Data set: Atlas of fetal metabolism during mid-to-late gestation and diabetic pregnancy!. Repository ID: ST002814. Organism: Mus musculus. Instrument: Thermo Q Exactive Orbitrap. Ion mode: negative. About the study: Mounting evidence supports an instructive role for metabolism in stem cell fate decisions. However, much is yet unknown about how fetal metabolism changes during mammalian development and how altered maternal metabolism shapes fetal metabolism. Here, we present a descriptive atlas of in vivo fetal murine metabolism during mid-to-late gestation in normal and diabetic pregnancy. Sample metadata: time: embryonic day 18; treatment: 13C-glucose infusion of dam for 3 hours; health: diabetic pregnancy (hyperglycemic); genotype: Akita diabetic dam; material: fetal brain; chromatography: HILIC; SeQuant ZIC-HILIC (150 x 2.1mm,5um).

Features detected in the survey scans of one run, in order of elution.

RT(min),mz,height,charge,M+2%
11.24,251.0402,1.8e4,-,-
11.24,161.0075,1.7e4,-,-
11.24,386.0323,1.4e4,-,-
11.30,158.9425,7.6e4,-,-
11.30,136.9606,4.3e4,-,-
11.30,432.1244,3.9e4,-,-
11.36,236.8694,1.0e5,-,-
11.36,239.8704,1.0e5,-,-
11.36,162.8919,5.6e4,-,-
11.36,159.8924,4.0e4,-,-
11.36,160.8911,3.6e4,-,-
11.36,156.8934,3.5e4,-,-
11.36,320.9769,3.2e4,-,-
11.36,312.8483,2.9e4,-,-
11.36,317.8471,2.1e4,-,-
11.36,328.0572,2.1e4,-,-
11.36,158.8917,2.0e4,-,-
11.36,236.9204,2.0e4,-,-
11.36,198.9164,1.2e4,-,-
11.42,238.8690,1.9e5,-,-
11.42,237.8701,1.8e5,-,-
11.42,234.8711,1.6e5,-,-
11.42,242.8718,1.0e5,-,-
11.42,318.8470,5.6e4,-,-
11.42,316.8462,4.1e4,-,-
11.42,411.0883,3.5e4,-,-
11.42,315.8473,3.5e4,-,-
11.42,314.8466,2.7e4,-,-
11.42,161.8926,2.5e4,-,-
11.42,164.8940,2.2e4,-,-
11.42,320.8495,2.0e4,-,-
11.42,208.9336,1.8e4,-,-
11.42,240.8888,1.4e4,-,-
11.42,241.8692,1.4e4,-,-
11.42,167.9428,1.2e4,-,-
11.47,94.9915,8.0e4,-,-
11.47,302.0507,7.5e4,-,-
11.47,404.1296,4.0e4,-,-
11.47,196.9275,2.9e4,-,-
11.47,254.9903,1.6e4,-,-
11.47,258.8908,1.4e4,-,-
11.53,582.0348,4.4e4,1,-
11.53,622.9896,2.4e4,-,-
11.53,382.9514,2.0e4,-,-
11.59,173.0078,2.1e5,-,-
11.59,601.0079,4.9e4,1,-
11.59,237.0065,4.0e4,-,-
11.59,289.0091,2.5e4,-,-
11.59,585.0449,2.5e4,-,-
11.59,497.0638,1.9e4,-,-
11.59,187.1190,1.5e4,-,-
11.65,182.9378,8.6e4,-,-
11.65,182.9300,3.8e4,-,-
11.65,158.9745,1.3e4,-,-
11.71,543.9492,1.4e5,1,19
11.71,159.1124,7.7e4,-,-
11.71,271.4720,6.3e4,2,-
11.71,279.0718,1.8e4,-,-
11.71,182.9761,1.7e4,-,-
11.71,199.1049,1.7e4,-,-
11.71,201.0756,1.2e4,-,-
11.77,565.9298,2.2e4,-,-
11.77,196.8938,2.0e4,-,-
11.77,297.1519,1.5e4,-,-
11.77,243.0953,1.3e4,-,-
11.82,224.9146,4.8e4,-,-
11.82,206.9486,4.8e4,-,-
11.82,138.9400,3.3e4,-,-
11.82,194.8324,1.6e4,-,-
11.82,116.9306,1.3e4,-,-
11.88,244.9048,2.4e4,-,-
11.88,286.0122,2.4e4,-,-
11.88,268.0703,1.9e4,-,-
11.88,368.8698,1.7e4,-,-
11.88,194.9120,1.3e4,-,-
11.88,307.9942,1.3e4,-,-
11.88,292.8904,1.2e4,-,-
11.94,183.0276,9.5e4,-,-
11.94,182.9877,7.9e4,-,-
11.94,274.8798,3.6e4,-,-
11.94,116.9129,3.3e4,-,-
11.94,254.9183,3.0e4,-,-
11.94,136.9481,3.0e4,-,-
11.94,116.9606,3.0e4,-,-
11.94,194.8745,2.8e4,-,-
11.94,192.9182,2.5e4,-,-
11.94,94.9688,2.3e4,-,-
11.94,194.8950,1.9e4,-,-
11.94,116.9314,1.7e4,-,-
11.94,116.9236,1.7e4,-,-
11.94,116.9424,1.5e4,-,-
11.94,485.1967,1.5e4,-,-
11.94,171.9588,1.3e4,-,-
11.94,262.9066,1.2e4,-,-
12.00,122.9660,1.7e5,-,-
12.00,192.9101,1.2e5,-,-
12.00,114.9326,1.1e5,-,-
12.00,143.9141,1.1e5,-,-
12.00,196.9021,1.0e5,-,-
12.00,273.8824,7.8e4,-,-
12.00,118.9254,6.5e4,-,-
12.00,180.9568,4.9e4,-,-
12.00,176.9408,3.3e4,-,-
12.00,216.8526,2.8e4,-,-
12.00,99.9242,2.6e4,-,-
12.00,270.8877,2.0e4,-,-
12.00,174.9165,1.5e4,-,-
12.00,144.9143,1.4e4,-,-
12.06,188.9380,1.3e5,-,-
12.06,323.1448,9.4e4,1,-
12.06,156.9416,9.2e4,-,-
12.06,140.9641,8.2e4,-,-
12.06,290.8929,6.2e4,1,-
12.06,228.9308,5.8e4,-,-
12.06,350.8593,5.8e4,1,-
12.06,166.9559,5.1e4,-,-
12.06,194.9388,3.0e4,-,-
12.06,290.0283,2.6e4,-,-
12.06,314.8853,2.4e4,-,-
12.06,312.0102,2.2e4,-,-
12.06,116.9228,2.1e4,-,-
12.06,156.9197,2.0e4,-,-
12.06,294.9031,1.8e4,-,-
12.06,345.1266,1.8e4,-,-
12.06,272.0178,1.8e4,-,-
12.06,310.9011,1.7e4,-,-
12.06,310.8767,1.4e4,-,-
12.06,214.9384,1.3e4,-,-
12.06,200.9406,1.3e4,-,-
12.12,250.0357,6.8e4,-,-
12.12,328.9238,5.8e4,-,-
12.12,222.9140,5.0e4,-,-
12.12,246.9289,3.3e4,-,-
12.12,134.9716,2.7e4,-,-
12.12,264.9075,2.0e4,-,-
12.12,194.8959,2.0e4,-,-
12.12,176.8941,1.7e4,-,-
12.12,162.9591,1.6e4,-,-
12.12,197.9565,1.5e4,-,-
12.12,257.9238,1.4e4,-,-
12.12,280.9028,1.3e4,-,-
12.12,148.9604,1.3e4,-,-
12.12,260.9280,1.3e4,-,-
12.12,297.9162,1.2e4,-,-
12.17,182.9904,9.3e4,-,-
12.17,184.9665,8.9e4,-,-
12.17,206.0455,7.1e4,-,-
12.17,140.9766,6.6e4,-,-
12.17,298.9125,5.0e4,1,-
12.17,204.9120,5.0e4,-,-
12.17,220.9351,3.5e4,-,-
12.17,116.9406,3.1e4,-,-
12.17,138.9090,2.5e4,-,-
12.17,194.9335,2.4e4,-,-
12.17,116.8935,2.2e4,-,-
12.17,320.8945,2.1e4,-,-
12.17,233.9232,1.3e4,-,-
12.17,219.9388,1.2e4,-,-
12.23,154.9458,9.2e4,-,-
12.23,232.9236,8.7e4,-,-
12.23,173.9562,7.2e4,-,-
12.23,174.9533,4.9e4,-,-
12.23,276.9309,4.3e4,-,-
12.23,381.2018,1.8e4,-,-
12.23,116.9614,1.8e4,-,-
12.23,275.9344,1.3e4,-,-
12.23,194.9783,1.3e4,-,-
12.29,313.1847,1.1e5,-,-
12.29,235.9525,7.2e4,-,-
12.29,258.9201,4.8e4,-,-
12.29,287.0380,4.1e4,-,-
12.29,241.0851,3.3e4,-,-
12.29,285.0372,3.3e4,-,-
12.29,243.0803,3.0e4,-,-
12.29,343.0621,2.3e4,-,-
12.29,233.1019,1.8e4,-,-
12.29,293.1751,1.8e4,-,-
12.29,188.0917,1.4e4,-,-
12.29,361.1493,1.3e4,-,-
12.34,185.0893,1.8e5,-,-
12.34,265.0563,1.2e5,-,-
12.34,203.0874,8.7e4,-,-
12.34,229.0794,7.6e4,-,-
12.34,115.9192,7.0e4,-,-
12.34,219.0652,6.2e4,-,-
12.34,245.0225,5.7e4,-,-
12.34,406.9009,4.6e4,-,-
12.34,291.0543,4.2e4,-,-
12.34,331.1828,4.0e4,-,-
12.34,269.0724,3.5e4,-,-
12.34,251.0615,3.5e4,-,-
12.34,336.8972,3.4e4,-,-
12.34,170.1000,2.0e4,-,-
12.34,209.0080,1.6e4,-,-
12.34,94.9826,1.2e4,-,-
12.39,110.0226,1.4e5,-,-
12.39,440.0197,1.3e5,-,-
12.39,462.0023,5.2e4,-,-
12.39,510.1307,5.0e4,-,-
12.39,553.1308,5.0e4,-,-
12.39,510.1157,4.6e4,-,-
12.39,526.0938,4.0e4,-,-
12.39,316.8891,2.6e4,-,-
12.39,157.0603,1.8e4,-,-
12.45,343.0464,1.7e5,1,-
12.45,194.0285,1.5e5,-,-
12.45,531.1480,1.0e5,-,-
12.45,488.1353,7.2e4,1,-
12.45,195.0320,5.9e4,-,-
12.45,504.1128,4.6e4,-,-
12.45,223.0868,3.2e4,-,-
12.45,249.1487,1.9e4,-,-
12.45,213.0771,1.7e4,-,-
12.45,185.0804,1.6e4,-,-
12.45,104.9986,1.2e4,-,-
12.45,169.0855,1.2e4,-,-
12.50,137.5311,2.3e5,-,-
12.50,172.0600,2.2e5,1,-
12.50,80.0154,1.6e5,-,-
12.50,324.0745,1.5e5,1,17
12.50,984.1797,1.4e5,1,-
12.50,679.0819,1.1e5,1,-
12.50,173.0077,1.0e5,-,-
12.50,423.0379,8.7e4,-,-
12.50,183.0269,7.9e4,-,-
12.50,665.0895,7.8e4,-,-
12.50,490.1234,6.9e4,-,-
12.50,73.6802,4.8e4,-,-
12.50,129.0275,4.7e4,-,-
12.50,346.0575,4.7e4,-,-
12.50,213.0628,3.9e4,-,-
12.50,129.5154,3.3e4,-,-
12.50,86.0228,3.1e4,-,-
12.50,306.0636,3.0e4,-,-
12.50,185.0263,3.0e4,-,-
12.50,73.6791,1.9e4,-,-
12.50,258.0606,1.9e4,-,-
12.50,170.0809,1.8e4,-,-
12.50,182.9812,1.7e4,-,-
12.50,146.0939,1.7e4,-,-
12.50,152.0701,1.6e4,-,-
12.50,160.0237,1.6e4,-,-
12.50,123.9449,1.3e4,-,-
12.55,685.0949,1.9e5,1,13
12.55,284.0400,1.3e5,1,-
12.55,196.0601,1.2e5,-,-
12.55,71.2377,1.1e5,-,-
12.55,320.0070,1.0e5,-,-
12.55,342.0310,9.6e4,1,20
12.55,320.0190,9.0e4,-,-
12.55,320.0978,8.7e4,-,-
12.55,380.0276,8.4e4,-,-
12.55,302.0328,8.4e4,-,-
12.55,150.5206,8.3e4,-,-
12.55,320.0302,7.7e4,-,-
12.55,398.0377,7.6e4,-,-
12.55,302.0362,7.0e4,-,-
12.55,701.0612,6.9e4,-,-
12.55,302.1060,6.8e4,-,-
12.55,761.0874,4.9e4,-,-
12.55,301.9912,4.8e4,-,-
12.55,107.5205,4.7e4,-,-
12.55,852.2168,3.8e4,-,-
12.55,159.5473,3.7e4,-,-
12.55,365.0279,3.3e4,-,-
12.55,302.0737,3.1e4,-,-
12.55,71.2368,3.1e4,-,-
12.55,75.5128,3.1e4,-,-
12.55,533.1718,2.9e4,-,-
12.55,138.0327,2.9e4,-,-
12.55,328.0463,2.8e4,-,-
12.55,362.0173,2.7e4,-,-
12.55,159.5034,2.5e4,-,-
12.55,71.3491,2.5e4,-,-
12.55,504.0001,2.3e4,-,-
12.55,80.2663,1.8e4,-,-
12.55,126.0545,1.4e4,-,-
12.55,122.0232,1.3e4,-,-
12.55,152.0339,1.2e4,-,-
12.60,319.9972,2.2e5,1,-
12.60,502.0114,1.8e5,1,-
12.60,358.0172,1.1e5,-,-
12.60,707.0747,6.0e4,-,-
12.60,501.0153,5.1e4,-,-
12.60,362.0296,4.5e4,-,-
12.60,687.0702,3.0e4,-,-
12.60,579.9881,2.8e4,-,-
12.60,874.1978,2.4e4,-,-
12.60,532.1511,2.4e4,-,-
12.60,441.9679,2.2e4,-,-
12.60,112.0388,2.2e4,-,-
12.60,100.0388,1.7e4,-,-
12.60,205.1586,1.7e4,-,-
12.60,144.0651,1.2e4,-,-
12.66,319.9124,1.8e5,-,-
12.66,182.9877,9.4e4,-,-
12.66,182.9554,9.2e4,-,-
12.66,358.0076,7.4e4,-,-
12.66,440.0065,7.1e4,-,-
12.66,306.1657,5.4e4,-,-
12.66,723.0439,3.7e4,-,-
12.66,301.9154,3.5e4,-,-
12.66,244.1654,3.4e4,-,-
12.66,535.9940,3.1e4,-,-
12.66,184.9495,2.7e4,-,-
12.66,783.0674,2.3e4,-,-
12.66,230.9851,2.3e4,-,-
12.66,93.0331,2.1e4,-,-
12.66,156.1014,1.6e4,-,-
12.66,360.0415,1.3e4,-,-
12.71,364.0126,4.9e4,-,-
12.71,461.9877,3.9e4,-,-
12.71,379.9994,3.7e4,-,-
12.71,446.0163,3.4e4,-,-
12.71,523.9928,2.8e4,-,-
12.71,184.8946,2.7e4,-,-
12.71,379.9883,2.0e4,-,-
12.71,243.0803,1.8e4,-,-
12.71,575.1122,1.8e4,-,-
12.71,385.9942,1.6e4,-,-
12.71,131.0698,1.2e4,-,-
12.77,386.0069,5.8e4,-,-
12.77,184.9512,2.8e4,-,-
12.77,254.9808,2.2e4,-,-
12.77,285.0368,2.1e4,-,-
12.77,483.9839,2.0e4,-,-
12.77,274.8800,2.0e4,-,-
12.77,291.0546,1.7e4,-,-
12.77,251.0614,1.5e4,-,-
12.77,309.0519,1.5e4,-,-
12.83,272.8824,2.2e5,-,-
12.83,195.9045,2.0e5,1,-
12.83,94.9915,1.6e5,-,-
12.83,192.9102,6.3e4,-,-
12.83,196.9020,5.2e4,-,-
12.83,273.8823,5.0e4,-,-
12.83,516.1549,4.6e4,-,-
12.83,494.1722,4.3e4,-,-
12.83,290.8929,3.4e4,-,-
12.83,336.8972,3.4e4,-,-
12.83,350.8592,3.0e4,-,-
12.83,538.1365,2.5e4,-,-
12.83,138.9860,2.0e4,-,-
12.83,132.0287,1.5e4,-,-
12.83,99.9242,1.3e4,-,-
12.89,319.0623,9.3e4,-,-
12.89,114.9326,4.6e4,-,-
12.89,112.9358,3.0e4,-,-
12.89,173.0940,1.7e4,-,-
12.89,361.1493,1.2e4,-,-
12.89,188.0916,1.2e4,-,-
12.94,341.1905,3.8e4,-,-
12.94,170.1000,1.9e4,-,-
12.94,173.1643,1.6e4,-,-
12.94,116.9132,1.3e4,-,-
12.99,131.0811,2.3e5,1,-
12.99,369.1965,1.2e5,1,-
12.99,347.2148,7.6e4,-,-
12.99,293.0624,6.3e4,-,-
12.99,257.0859,5.7e4,-,-
12.99,271.0806,5.5e4,-,-
12.99,174.1005,5.0e4,-,-
12.99,213.0831,4.7e4,-,-
12.99,315.0439,3.4e4,-,-
12.99,211.0590,3.1e4,-,-
12.99,343.0621,3.1e4,-,-
12.99,362.1465,2.7e4,-,-
12.99,156.0764,2.1e4,-,-
12.99,182.9792,2.0e4,-,-
12.99,154.0606,1.7e4,-,-
12.99,251.0933,1.7e4,-,-
12.99,251.0520,1.5e4,-,-
12.99,373.0648,1.4e4,-,-
12.99,341.0419,1.3e4,-,-
12.99,475.1609,1.2e4,-,-
13.05,154.9459,1.3e5,-,-
13.05,235.0778,1.1e5,-,-
13.05,279.0677,7.1e4,-,-
13.05,301.0496,6.5e4,-,-
13.05,384.1909,5.6e4,-,-
13.05,178.0584,4.8e4,-,-
13.05,229.0608,4.6e4,-,-
13.05,253.0757,4.2e4,-,-
13.05,391.1785,3.5e4,-,-
13.05,295.0325,3.2e4,-,-
13.05,319.0478,2.2e4,-,-
13.05,295.0415,1.6e4,-,-
13.05,485.0241,1.4e4,-,-
13.05,337.0262,1.3e4,-,-
13.05,155.9455,1.3e4,-,-
13.05,391.1659,1.3e4,-,-
13.10,232.9236,1.3e5,-,-
13.10,173.9561,1.0e5,1,-
13.10,174.9534,7.0e4,-,-
13.10,94.9687,2.2e4,-,-
13.10,233.9232,2.0e4,-,-
13.10,335.0250,1.9e4,-,-
13.10,317.0232,1.2e4,-,-
13.16,317.8730,1.8e4,-,-
13.16,407.0474,1.3e4,-,-
